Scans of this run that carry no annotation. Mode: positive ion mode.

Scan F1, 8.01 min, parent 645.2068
645.2089 7
629.2205 2
628.2163 9
627.1979 11
319.0649 2
318.0688 19
317.2553 2
317.0638 100
311.1428 4
302.0694 4
301.0711 16
167.1072 5
165.0880 2
149.0952 6

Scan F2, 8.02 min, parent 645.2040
629.2531 2
628.2135 4
627.2125 8
319.0648 2
318.0723 19
317.0659 100
311.1398 3
309.1401 2
302.0759 3
301.0688 19
293.1402 2
149.0991 4
81.0699 2

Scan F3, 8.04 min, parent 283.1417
187.1040 4
168.1244 3
163.0716 3
149.0584 18
139.0742 5
135.0939 6
131.0473 4
125.0603 5
121.0657 15
113.0194 4
107.0510 5
97.0649 8
95.0115 10
93.0699 7
84.0515 4
83.0485 100
81.0660 5
79.0506 4

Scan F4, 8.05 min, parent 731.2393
714.2431 23
713.2436 46
696.2324 17
695.2291 42
678.2213 8
677.2187 21
660.2209 8
659.2064 20
647.2172 7
629.2003 8
623.2113 9
575.1802 7
446.1193 7
445.1097 27
428.1052 24
427.1006 100
409.0895 19
149.0965 15

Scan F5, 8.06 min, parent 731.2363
714.2473 22
713.2438 45
696.2371 15
695.2307 41
678.2198 11
677.2205 24
660.2154 7
659.2159 16
641.2157 7
629.2024 6
575.1898 7
446.1159 7
445.1101 23
428.1061 23
427.1013 100
409.0881 18
355.0823 7
149.0956 15

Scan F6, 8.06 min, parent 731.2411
731.2518 97
714.2414 22
713.2401 50
696.2307 16
695.2326 39
678.2285 8
677.2212 22
659.2094 17
641.2155 7
629.2072 7
623.2083 8
445.1118 24
428.1075 23
427.1031 100
409.0938 20
379.0808 6
207.0639 7
149.0946 15

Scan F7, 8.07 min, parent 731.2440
731.2500 99
714.2446 21
713.2435 49
696.2358 17
695.2262 38
678.2202 10
677.2177 29
660.2023 8
659.2073 19
641.2278 8
623.2147 9
445.1128 28
428.1057 24
427.1011 100
409.0899 16
379.0797 7
355.0829 7
149.0972 13

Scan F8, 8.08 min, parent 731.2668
714.2466 21
713.2394 57
696.2374 17
695.2312 39
678.2292 13
677.2175 21
659.2138 16
647.2033 9
641.2080 8
623.2088 13
446.1205 8
445.1126 32
428.1063 21
427.1006 100
409.0901 21
379.0766 7
207.0642 15
149.0968 17

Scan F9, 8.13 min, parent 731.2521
731.2493 53
715.2405 11
714.2429 38
713.2422 80
696.2399 13
695.2343 37
677.2241 16
624.2130 12
623.2073 33
512.1273 13
511.1220 47
493.1129 24
469.1100 15
446.1128 21
445.1117 100
427.0995 22
421.0877 10
149.0961 10

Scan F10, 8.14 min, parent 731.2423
714.2436 38
713.2426 92
696.2374 14
695.2283 34
677.2211 18
659.2059 8
624.2128 12
623.2110 31
605.1971 15
512.1255 11
511.1212 47
493.1139 18
469.1091 13
446.1160 23
445.1122 100
427.1041 25
421.0959 11
149.0960 11

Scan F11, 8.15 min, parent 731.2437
731.2538 53
714.2474 40
713.2404 94
696.2289 13
695.2298 30
678.2319 9
677.2195 24
624.2143 10
623.2150 29
605.2026 14
512.1271 11
511.1267 50
493.1131 18
469.1114 11
446.1174 24
445.1140 100
427.1018 20
421.0888 9

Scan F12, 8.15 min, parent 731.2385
715.2698 8
714.2460 39
713.2454 86
696.2353 14
695.2336 27
677.2296 15
624.2145 10
623.2150 31
605.1995 13
512.1281 11
511.1261 42
493.1115 22
469.1137 15
446.1140 21
445.1119 100
427.1017 20
421.0899 12
149.0950 9

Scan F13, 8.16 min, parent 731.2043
715.2578 11
714.2433 45
713.2390 98
696.2333 19
695.2306 39
677.2288 17
659.2003 8
624.2128 14
623.2067 35
605.2014 19
512.1271 13
511.1237 45
493.1136 23
469.1114 19
446.1173 18
445.1135 100
427.1011 19
421.0904 14

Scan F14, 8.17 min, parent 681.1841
528.1359 8
527.1409 12
461.0092 5
457.1270 6
435.1027 5
384.0869 5
383.0930 17
351.1120 16
277.0729 9
208.0702 16
207.0662 100

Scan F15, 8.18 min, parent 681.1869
528.1242 5
527.1295 18
457.1436 6
436.0885 4
435.1051 6
384.1028 6
383.0903 19
352.1136 5
351.1090 11
343.1431 4
290.0603 4
235.0530 4
209.0660 4
208.0715 14
207.0665 100

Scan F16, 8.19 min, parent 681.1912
527.1367 18
458.1545 4
457.1295 6
435.0947 11
389.1264 5
384.1049 5
383.0925 16
353.1027 4
352.1491 4
352.1028 7
351.1103 12
278.0735 5
277.0679 11
208.1178 4
208.0693 12
207.0660 100
159.0428 3

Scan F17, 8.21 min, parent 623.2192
458.1391 2
400.1681 2
399.2332 3
399.1689 9
384.1022 5
383.0945 13
325.1299 5
223.1313 4
209.0711 4
208.0661 14
207.0649 100
175.0367 4
149.0941 13

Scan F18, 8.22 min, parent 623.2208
457.1382 3
399.1740 4
384.0969 2
383.0979 10
325.1335 4
241.1375 2
223.1329 2
209.0849 2
208.0700 13
207.0645 100
175.0934 1
175.0407 5
149.0973 9

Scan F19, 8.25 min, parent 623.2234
458.1414 2
457.1219 2
400.1639 2
399.1596 6
384.0938 2
383.0979 9
326.1334 1
325.1240 7
241.1423 2
223.1332 1
208.0690 19
207.2600 2
207.1653 1
207.0651 100
175.0384 6
150.1002 2
149.0948 11
147.0802 2

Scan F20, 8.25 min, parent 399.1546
224.1562 5
223.1347 14
159.0264 5
150.0996 13
149.0964 100
147.0798 4
141.0140 5
131.0311 10
121.1020 13
115.0397 5
113.0227 19
111.0429 7
102.0253 5
93.0682 23
85.0294 14
83.0468 5
79.0527 7
71.0113 6

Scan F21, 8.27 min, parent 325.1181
150.1041 10
149.0962 100
121.1006 16
107.0462 5
105.0706 5
94.0704 4
93.0684 16
79.0553 9

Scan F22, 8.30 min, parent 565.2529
415.7383 2
400.1614 5
399.3935 2
399.1743 18
389.2517 2
372.2270 2
371.2188 9
326.1317 8
325.1284 36
301.0670 4
261.1114 2
225.1871 3
224.1396 10
223.1328 52
167.1042 3
150.0973 7
149.0954 100
93.0697 4

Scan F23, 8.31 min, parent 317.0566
317.0609 46
304.0404 5
303.0545 17
302.0415 100
168.0142 6

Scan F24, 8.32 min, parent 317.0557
304.0428 3
303.0427 19
302.0406 100
271.0454 4
226.1259 3
168.0021 5

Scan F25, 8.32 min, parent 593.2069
427.2095 4
427.1256 4
399.2029 5
399.1585 6
353.0882 13
325.1243 5
251.0969 4
223.1314 4
207.0628 4
179.0660 4
178.0573 9
177.0542 100
149.0954 11

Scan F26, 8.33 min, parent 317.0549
304.0537 3
303.0410 20
302.0428 100
287.0641 5
110.0621 3

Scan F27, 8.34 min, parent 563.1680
399.1632 6
325.1280 25
302.0813 30
301.0723 100
293.1334 4
286.0417 6
223.1316 38
215.0538 5
150.1004 4
149.0961 33

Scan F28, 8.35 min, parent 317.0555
303.0487 16
302.0421 100
288.1435 3
274.0378 5
255.0918 4
168.0029 3

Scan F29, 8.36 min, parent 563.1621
371.2257 6
326.1290 5
325.1815 6
325.1243 16
302.0733 25
301.0683 100
223.1305 31
157.0645 5
149.0990 28

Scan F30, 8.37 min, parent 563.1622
399.1639 5
325.1258 5
302.1289 7
302.0749 26
301.0718 100
223.1298 11
149.0966 22

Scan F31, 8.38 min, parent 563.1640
399.1512 4
325.1319 5
302.0757 12
301.0689 100
223.1366 8
149.0929 19

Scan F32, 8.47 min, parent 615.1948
597.1981 7
521.3524 6
435.8205 5
329.1556 27
325.1226 6
311.1523 12
293.1360 8
289.0901 5
288.0561 20
287.0540 100
253.1508 5
167.1078 35
149.0966 62
139.1140 6
121.0992 7
81.0702 24

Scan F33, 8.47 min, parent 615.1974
597.3031 4
597.2050 7
329.1631 13
311.1451 7
293.1338 10
288.0611 14
287.0554 100
167.1062 30
150.0991 6
149.1793 4
149.0954 44
139.1000 6
121.1218 5
121.0981 5
93.0686 6
81.0706 10

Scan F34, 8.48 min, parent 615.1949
598.2014 6
597.2128 5
329.1589 19
312.1550 6
311.1539 16
293.1429 21
288.0612 9
287.0560 100
167.1080 34
150.0952 11
149.0965 43
121.1018 5
81.0701 12

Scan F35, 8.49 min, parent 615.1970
613.1570 5
598.1917 6
597.2355 11
329.1734 8
312.1414 4
311.1514 13
288.0617 17
287.0541 100
207.0654 6
167.1061 25
149.0966 65
121.1015 5
81.0696 12

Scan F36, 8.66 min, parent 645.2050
627.2049 14
609.1769 5
569.1651 6
435.1089 5
309.1720 4
302.0732 22
301.0694 100
147.0863 4

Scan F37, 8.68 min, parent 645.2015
628.2416 6
627.2880 7
627.2006 17
609.1854 7
569.1474 8
455.2521 5
317.0521 8
303.0682 5
302.0757 19
301.0722 100
165.1196 6
147.0785 6

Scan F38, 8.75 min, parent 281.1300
183.0649 23
165.0540 16
145.0646 6
123.0432 23
109.0647 5
105.0361 10
95.0514 7
83.0488 100

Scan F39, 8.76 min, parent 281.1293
184.0689 4
183.0662 23
165.0549 9
163.0762 4
137.0579 6
125.0262 6
124.0440 4
123.0432 40
105.0381 6
95.0478 7
93.0684 7
83.0490 100

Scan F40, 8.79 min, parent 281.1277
184.0721 6
183.0678 35
165.0525 13
137.0622 5
131.0914 5
125.0182 4
123.0429 58
105.0351 4
95.0813 4
95.0487 10
84.0525 5
83.0488 100
79.0594 4
67.0541 6

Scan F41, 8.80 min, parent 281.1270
184.0772 5
183.0658 32
166.0665 4
165.0563 15
123.0446 44
95.0493 11
93.0726 5
91.0540 4
84.0499 7
83.0483 100
67.0518 5

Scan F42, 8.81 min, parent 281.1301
184.0718 4
183.0643 32
165.0531 7
141.0538 8
125.0196 6
124.0480 5
123.0435 29
122.0595 3
95.0510 9
84.0511 5
83.0482 100
67.0529 4

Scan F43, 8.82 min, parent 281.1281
183.0625 40
165.0573 16
149.0966 5
137.0621 5
125.0249 6
123.0441 28
95.0534 15
83.0491 100
67.0531 8

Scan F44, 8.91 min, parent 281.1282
184.0709 18
183.0647 77
166.0572 4
165.0544 27
147.0487 6
137.0565 7
125.0231 11
124.0426 4
123.0438 90
109.0673 4
95.0489 26
91.0545 4
84.0516 5
83.0489 100
67.0536 12

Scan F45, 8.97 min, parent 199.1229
153.1287 11
135.1159 44
125.0598 39
121.0625 9
111.0803 14
108.0853 9
107.0865 49
107.0484 19
105.0722 11
98.0684 9
97.0651 32
95.0875 28
93.0692 82
91.0549 21
83.0486 90
81.0687 70
79.0539 100
67.0526 10

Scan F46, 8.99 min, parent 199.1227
153.1262 16
135.1162 34
125.0598 34
121.1011 9
111.0800 14
107.0854 37
107.0485 16
105.0701 10
97.0651 46
95.0853 30
93.0703 65
91.0545 16
83.0494 83
82.0730 9
81.0696 75
79.0542 100
77.0388 23
67.0545 8

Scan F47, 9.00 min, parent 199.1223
153.1252 15
135.1158 29
125.0599 31
121.0991 6
111.0802 6
107.0854 37
107.0482 12
105.0728 6
97.0653 39
95.0858 25
94.0726 5
93.0709 58
91.0549 18
83.0486 69
81.0701 67
79.0539 100
77.0391 13
67.0532 9

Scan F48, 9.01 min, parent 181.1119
135.1196 12
125.0581 8
121.0986 9
107.0838 21
107.0498 14
97.0656 27
95.0860 16
94.0669 6
93.1107 6
93.0715 47
91.0542 21
83.0503 12
81.0707 44
79.0534 100
77.0378 28
69.0697 6
67.0551 18
65.0367 9

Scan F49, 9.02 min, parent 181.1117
135.1193 11
125.0604 19
121.0987 11
121.0620 7
107.0854 20
107.0469 10
105.0716 11
97.0647 35
95.0863 23
94.0795 8
93.0690 58
91.0570 16
83.0489 16
81.0695 58
80.0616 7
79.0538 100
77.0406 25
69.0695 11

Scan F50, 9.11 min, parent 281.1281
189.1271 5
183.0625 4
179.0680 6
171.1161 7
163.0719 13
162.0556 5
161.0912 9
161.0576 15
145.0991 5
133.0995 5
133.0639 9
117.0694 5
107.0822 5
106.0727 6
105.0696 37
84.0527 8
83.0491 100
79.0538 5

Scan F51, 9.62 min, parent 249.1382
151.0756 6
148.0776 6
147.0803 39
129.0676 12
121.1020 11
119.0873 11
105.0686 10
96.0155 8
95.0131 100
93.0685 5
83.0480 48
81.0337 5
79.0534 6

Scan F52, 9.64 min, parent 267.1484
193.0831 7
175.0780 4
165.0890 4
148.0810 11
147.0796 100
129.0723 7
125.0590 12
121.0628 3
119.0850 9
107.0529 5
97.0658 4
95.0140 20
93.0688 4
91.0543 4
83.0496 15
81.0686 8
81.0341 2
79.0521 4

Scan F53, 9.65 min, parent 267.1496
193.0888 8
165.0879 4
148.0822 8
147.0815 100
130.0707 3
129.0688 8
125.0601 11
120.0942 3
119.0860 8
117.0695 3
107.0477 4
97.0633 2
96.0164 3
95.0128 33
91.0538 3
83.0490 12
81.0729 4
79.0548 8

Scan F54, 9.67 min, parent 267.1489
193.0857 8
175.0726 7
165.0912 6
149.0926 4
148.0830 13
147.0809 100
145.1027 2
129.0723 9
125.0587 9
119.0838 17
107.0499 6
97.0619 4
95.0131 32
93.0719 3
91.0547 4
83.0485 11
81.0691 12
79.0543 11

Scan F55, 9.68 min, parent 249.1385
193.0866 2
175.0757 5
151.0754 3
148.0831 7
147.0802 45
129.0693 6
125.0623 4
121.1001 12
119.0843 9
107.0489 3
96.0164 6
95.0133 100
93.0736 6
91.0556 6
84.0509 3
83.0490 40
81.0695 6
79.0510 4

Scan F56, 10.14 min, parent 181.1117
163.1106 3
145.0985 3
135.1190 7
126.0647 7
125.0607 100
121.1016 5
119.0841 4
107.0867 11
105.0733 3
95.0849 5
93.0711 17
91.0534 11
83.0475 4
81.0702 2
79.0517 14
77.0394 10
68.9960 6
65.0469 3

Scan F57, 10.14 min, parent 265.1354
191.0712 6
183.1108 4
163.0782 11
145.0614 4
135.1092 4
135.0770 11
119.0830 7
117.0696 10
98.0726 4
91.0522 4
83.0486 100
81.0689 5

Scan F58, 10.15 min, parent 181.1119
163.1111 4
145.1073 4
135.1175 6
126.0631 13
125.0599 100
121.1025 5
119.0852 5
117.0711 3
107.0841 15
105.0715 5
95.0884 5
94.0710 5
93.0711 20
91.0525 11
81.0702 4
79.0555 12
77.0385 6
68.9954 4

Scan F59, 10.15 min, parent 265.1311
191.0701 5
172.1123 3
165.0895 3
163.0756 16
145.0166 4
135.0796 10
119.0851 7
84.0550 4
83.0481 100

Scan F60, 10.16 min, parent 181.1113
163.1130 6
135.1166 9
130.0801 3
126.0616 9
125.0589 100
121.1038 6
121.0657 3
119.0848 6
107.0840 21
106.0782 3
105.0701 9
95.0867 4
93.0699 18
91.0531 10
81.0699 7
79.0529 8
77.0369 9
68.9986 5

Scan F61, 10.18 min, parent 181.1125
163.1064 7
145.1005 6
136.1159 4
135.1154 24
126.0647 7
125.0591 100
124.0907 4
121.1010 11
119.0852 4
107.0852 36
105.0742 7
93.0701 34
91.0528 15
81.0701 9
79.0543 19
77.0387 19
69.0694 8
68.9978 10

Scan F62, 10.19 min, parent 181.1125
145.1040 13
135.1183 17
126.0644 9
125.0592 100
121.1024 26
121.0651 9
119.0851 10
107.0854 62
105.0678 19
97.0650 9
95.0854 13
93.0697 43
91.0571 12
81.0679 12
79.0534 28
77.0390 18
69.0682 8
68.9988 9

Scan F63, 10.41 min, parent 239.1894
203.1886 18
163.1478 15
148.1202 13
147.1145 49
135.1131 18
133.0993 25
123.1145 13
121.0996 33
119.0849 37
109.1015 42
107.0849 46
105.0716 33
95.0849 100
93.0705 28
81.0696 47
79.0539 20
69.0696 13
67.0537 20

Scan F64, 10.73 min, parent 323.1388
218.1138 5
189.1588 6
166.1001 5
165.0900 5
149.0916 11
137.0913 6
136.0842 13
125.0213 11
123.1127 5
109.0982 13
109.0264 6
105.0769 6
97.0612 5
93.0700 5
84.0504 8
83.0815 8
83.0489 100
81.0683 5

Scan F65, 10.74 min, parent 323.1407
183.0867 5
161.0611 7
149.0936 28
136.0904 10
135.1142 6
125.0222 16
119.0835 6
109.0976 7
109.0616 5
109.0282 6
107.0905 8
105.0741 5
95.0940 6
84.0525 7
83.0497 100
81.0666 5
69.0677 5

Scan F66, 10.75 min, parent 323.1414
237.0384 4
189.0566 7
181.1032 7
171.1126 5
161.0608 5
149.0919 13
137.0965 9
136.0866 6
135.0771 5
125.0210 14
109.1004 5
109.0309 5
107.0811 4
106.0799 4
84.0519 6
83.0493 100
81.0335 6
67.0548 5

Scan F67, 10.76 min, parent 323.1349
150.1000 4
149.0955 12
145.0566 4
137.1001 5
136.0901 10
125.0201 13
109.1013 9
109.0262 8
93.0709 5
84.0544 9
83.0484 100
81.0828 5

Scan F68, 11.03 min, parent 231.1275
133.0648 5
121.0237 5
95.0122 21
84.0515 14
83.0486 100

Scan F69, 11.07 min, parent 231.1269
133.0639 5
121.0288 4
105.0693 11
95.0135 15
93.0325 4
84.0505 6
83.0475 100

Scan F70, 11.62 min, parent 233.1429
182.1266 5
145.1003 6
133.0994 7
131.0834 9
124.0823 14
123.0803 100
119.0876 9
111.0801 97
95.0887 16
95.0468 7
93.0723 11
91.0529 7
83.0490 8
81.0686 5
81.0330 6
79.0553 6

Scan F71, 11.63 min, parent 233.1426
173.0980 4
131.0852 6
124.0870 6
123.0804 96
119.0884 8
112.0848 6
111.0801 100
109.0682 8
107.0845 6
105.0697 6
95.0848 12
95.0494 4
93.0691 14
83.0483 8
81.0692 9
81.0300 10
69.0339 7
67.0632 6

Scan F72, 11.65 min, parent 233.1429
145.1005 7
131.0840 6
124.0823 11
123.0798 100
119.0882 8
112.0832 10
111.0804 95
107.0851 8
105.0698 6
95.0846 15
93.0696 11
91.0534 5
83.0487 8
81.0695 5
81.0337 6
79.0530 8
69.0308 5
67.0527 6

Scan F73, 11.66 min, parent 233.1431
145.0994 5
131.0866 8
124.0841 7
123.0799 87
119.0851 9
117.0679 5
112.0847 7
111.0800 100
109.0612 5
107.0833 5
105.0698 5
95.0846 9
95.0491 5
93.0701 11
91.0535 5
83.0481 8
81.0702 8
79.0520 7

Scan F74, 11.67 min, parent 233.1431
156.0898 5
145.0995 6
131.0827 8
124.0851 8
123.0806 84
119.0895 8
112.0810 5
111.0803 100
109.0654 7
105.0698 8
95.0864 10
95.0494 5
93.0694 12
91.0527 6
83.0481 11
81.0706 6
81.0331 6
79.0529 6

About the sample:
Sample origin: Eremophila jucunda
MS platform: micrOTOF-Q II
Study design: Leaf extracts of 291 species and subspecies of the plant tribe Myoporeae, mainly Eremophila, were profiled by untargeted LC-MS/MS to build a molecular network of chemical diversity. Samples are grouped by phylogenetic clade, leaf traits, pollination, distribution and traditional use. Pooled QC samples are included.
Material: leaf extract
Setting: eremean
Phylogenetic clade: h10
Title: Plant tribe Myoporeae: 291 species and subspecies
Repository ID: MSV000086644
